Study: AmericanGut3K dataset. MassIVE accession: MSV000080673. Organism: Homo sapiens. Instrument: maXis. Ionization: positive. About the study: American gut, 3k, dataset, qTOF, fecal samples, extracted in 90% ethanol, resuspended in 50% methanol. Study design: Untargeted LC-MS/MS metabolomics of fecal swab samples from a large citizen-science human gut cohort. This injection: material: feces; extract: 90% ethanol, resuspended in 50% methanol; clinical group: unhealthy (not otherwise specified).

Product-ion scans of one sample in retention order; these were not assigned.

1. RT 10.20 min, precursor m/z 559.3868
Peak m/z | Rel. Int.
:--- | :---
184.0753 | 302
203.1248 | 348
325.2028 | 302
412.2670 | 290
504.8546 | 313
515.3118 | 928
537.3666 | 406
556.3880 | 464
557.3595 | 882
559.3796 | 9999

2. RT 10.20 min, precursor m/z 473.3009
Peak m/z | Rel. Int.
:--- | :---
98.9840 | 807
119.8879 | 807
133.0876 | 1009
306.9520 | 519
307.0975 | 778
336.2176 | 691
337.1678 | 778
355.2409 | 835
435.3463 | 576
471.3282 | 9999

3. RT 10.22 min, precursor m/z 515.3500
Peak m/z | Rel. Int.
:--- | :---
85.0999 | 678
204.1251 | 774
256.2650 | 726
267.1717 | 629
270.3126 | 774
367.7919 | 1186
412.2771 | 654
470.3012 | 629
513.3325 | 678
515.3543 | 9999

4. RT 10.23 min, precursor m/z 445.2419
Peak m/z | Rel. Int.
:--- | :---
172.9364 | 516
187.1517 | 485
191.1045 | 454
221.1382 | 438
222.1145 | 548
367.1034 | 438
399.2317 | 673
443.2929 | 2363
443.3302 | 1815
445.2410 | 9999

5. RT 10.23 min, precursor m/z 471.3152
Peak m/z | Rel. Int.
:--- | :---
169.1564 | 6919
223.2270 | 5128
311.2913 | 5639
385.2591 | 5639
410.3454 | 5382
427.2662 | 4614
428.2040 | 7948
441.2833 | 4614
469.2484 | 5382
469.3022 | 9999

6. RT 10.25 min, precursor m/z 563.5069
Peak m/z | Rel. Int.
:--- | :---
87.0454 | 684
93.0710 | 509
97.0990 | 938
282.2753 | 1139
310.3087 | 590
515.3204 | 845
548.5342 | 791
560.3831 | 1930
561.3262 | 9999
561.3917 | 1822

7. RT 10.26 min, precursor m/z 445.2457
Peak m/z | Rel. Int.
:--- | :---
177.0742 | 1292
223.0670 | 1236
351.2002 | 1742
353.6816 | 1348
385.1787 | 1348
399.2270 | 3258
400.2407 | 1742
443.2960 | 9999
443.3297 | 7193
443.4097 | 1348

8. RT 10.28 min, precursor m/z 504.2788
Peak m/z | Rel. Int.
:--- | :---
217.0542 | 5094
365.0145 | 6600
389.7949 | 5471
399.2410 | 4905
437.2302 | 9433
456.9431 | 5471
457.2799 | 9999
458.2899 | 7358
501.3912 | 5471
502.4565 | 5282

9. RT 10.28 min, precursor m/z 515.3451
Peak m/z | Rel. Int.
:--- | :---
98.9827 | 522
112.0592 | 713
172.9593 | 760
180.1049 | 855
345.1984 | 618
435.8772 | 499
496.3451 | 926
512.4239 | 760
513.4651 | 1235
515.3528 | 9999

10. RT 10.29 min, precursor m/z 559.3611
Peak m/z | Rel. Int.
:--- | :---
87.0426 | 9999
124.0866 | 4743
169.1033 | 3460
204.1276 | 4357
233.1487 | 3075
513.4109 | 3075
515.3088 | 7432
516.7731 | 4487
556.4161 | 4357
557.3732 | 4357

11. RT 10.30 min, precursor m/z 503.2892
Peak m/z | Rel. Int.
:--- | :---
87.0428 | 442
168.0661 | 360
299.1467 | 425
335.1536 | 393
371.1770 | 344
399.2354 | 589
436.9634 | 344
457.2703 | 1031
501.3326 | 1686
503.2852 | 9999

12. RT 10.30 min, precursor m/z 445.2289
Peak m/z | Rel. Int.
:--- | :---
183.0561 | 2125
195.1131 | 2205
241.0455 | 2677
341.2040 | 3938
342.1925 | 2047
347.0652 | 2047
357.1651 | 2125
442.4479 | 1811
443.3001 | 9999
443.3369 | 8348

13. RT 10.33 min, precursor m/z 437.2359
Peak m/z | Rel. Int.
:--- | :---
98.9826 | 9999
100.9964 | 417
116.9918 | 1450
158.1135 | 478
267.1742 | 803
281.0976 | 417
352.3684 | 525
381.1541 | 432
435.2158 | 771
437.2345 | 2639

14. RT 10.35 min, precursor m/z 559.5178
Peak m/z | Rel. Int.
:--- | :---
87.0438 | 898
124.0852 | 1133
125.0802 | 404
309.2232 | 417
358.9021 | 469
396.4300 | 495
404.3067 | 377
515.3184 | 638
556.4371 | 794
559.5198 | 9999

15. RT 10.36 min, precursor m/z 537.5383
Peak m/z | Rel. Int.
:--- | :---
135.9753 | 497
254.2486 | 381
281.0484 | 448
281.2958 | 1393
282.2767 | 9999
283.2847 | 1924
299.2998 | 1310
479.3424 | 398
491.8031 | 381
537.5305 | 3383

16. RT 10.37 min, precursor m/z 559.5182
Peak m/z | Rel. Int.
:--- | :---
87.0440 | 704
137.1340 | 209
157.1201 | 292
206.1397 | 167
233.1619 | 197
411.2620 | 179
515.3245 | 466
557.3351 | 197
557.3818 | 191
559.5179 | 9999

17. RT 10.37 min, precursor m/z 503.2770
Peak m/z | Rel. Int.
:--- | :---
87.0439 | 613
221.8874 | 671
222.0908 | 690
457.2795 | 2280
481.8305 | 651
495.8124 | 766
501.3242 | 766
501.3845 | 939
501.4545 | 747
503.2810 | 9999

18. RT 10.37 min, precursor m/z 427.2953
Peak m/z | Rel. Int.
:--- | :---
117.0765 | 633
169.0828 | 767
190.1333 | 900
192.9025 | 900
305.2385 | 1267
363.1829 | 1000
365.9938 | 700
386.9772 | 900
425.2130 | 733
427.2992 | 9999

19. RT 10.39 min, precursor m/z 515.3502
Peak m/z | Rel. Int.
:--- | :---
118.1180 | 464
138.0502 | 298
243.2790 | 332
256.2639 | 298
307.1035 | 348
310.1676 | 431
376.9958 | 348
428.3593 | 365
513.3430 | 663
515.3575 | 9999

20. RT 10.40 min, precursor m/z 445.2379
Peak m/z | Rel. Int.
:--- | :---
193.0527 | 542
296.3578 | 580
319.1650 | 445
341.1851 | 580
353.2243 | 406
399.1915 | 464
399.2471 | 812
443.2321 | 445
443.3232 | 1953
445.2401 | 9999

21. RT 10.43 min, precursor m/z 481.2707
Peak m/z | Rel. Int.
:--- | :---
111.1197 | 820
124.9444 | 539
132.9883 | 515
254.2776 | 539
311.1347 | 492
313.1346 | 586
331.1277 | 492
461.4175 | 492
479.2555 | 1803
479.3211 | 9999

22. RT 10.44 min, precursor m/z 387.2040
Peak m/z | Rel. Int.
:--- | :---
81.0684 | 1028
123.1166 | 1111
124.0867 | 1481
133.9722 | 1357
237.1485 | 740
284.9754 | 823
318.9849 | 1152
338.3355 | 1481
341.2027 | 1892
385.2564 | 9999

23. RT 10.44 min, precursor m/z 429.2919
Peak m/z | Rel. Int.
:--- | :---
149.1317 | 764
176.1359 | 729
228.2011 | 903
242.2811 | 660
311.2432 | 660
357.2700 | 764
383.2437 | 1042
415.2422 | 660
427.2143 | 1250
427.3070 | 9999

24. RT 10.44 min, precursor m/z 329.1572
Peak m/z | Rel. Int.
:--- | :---
90.9748 | 1201
155.1827 | 682
190.9642 | 909
230.1404 | 714
261.0982 | 746
270.3108 | 682
283.1501 | 1850
286.9860 | 942
327.3837 | 519
329.1538 | 9999

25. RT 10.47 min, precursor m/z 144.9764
Peak m/z | Rel. Int.
:--- | :---
121.9642 | 9999
131.9599 | 1786
144.9797 | 2815

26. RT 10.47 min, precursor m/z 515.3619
Peak m/z | Rel. Int.
:--- | :---
94.9435 | 402
239.1481 | 435
268.1311 | 419
271.1765 | 564
280.8685 | 467
415.9250 | 419
467.2281 | 483
469.3186 | 805
513.3484 | 709
515.3554 | 9999

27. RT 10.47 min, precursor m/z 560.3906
Peak m/z | Rel. Int.
:--- | :---
82.9433 | 1313
87.0440 | 2324
119.0828 | 2425
243.0901 | 1515
467.1682 | 1616
515.3170 | 2829
525.3026 | 1616
557.4778 | 1364
558.5025 | 1364
560.3848 | 9999

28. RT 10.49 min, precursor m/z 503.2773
Peak m/z | Rel. Int.
:--- | :---
87.0365 | 412
165.0886 | 441
182.1215 | 412
191.8982 | 382
284.2914 | 559
457.2795 | 353
495.1862 | 603
501.2841 | 691
501.3690 | 1279
503.2823 | 9999

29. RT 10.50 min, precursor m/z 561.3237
Peak m/z | Rel. Int.
:--- | :---
515.3257 | 398
559.3862 | 3454
559.5178 | 9999
561.3266 | 3337

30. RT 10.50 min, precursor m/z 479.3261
Peak m/z | Rel. Int.
:--- | :---
87.0423 | 4131
90.0593 | 6308
98.9788 | 9999
124.9357 | 5000
193.1215 | 4131
227.2002 | 6308
316.0170 | 5654
415.2328 | 6958
418.2176 | 5437
435.3615 | 6087

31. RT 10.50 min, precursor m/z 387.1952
Peak m/z | Rel. Int.
:--- | :---
80.9455 | 2195
263.1670 | 4389
265.0575 | 2560
287.1416 | 3048
341.2118 | 3658
342.2049 | 7194
365.9638 | 2439
385.2480 | 9999
385.2845 | 6341
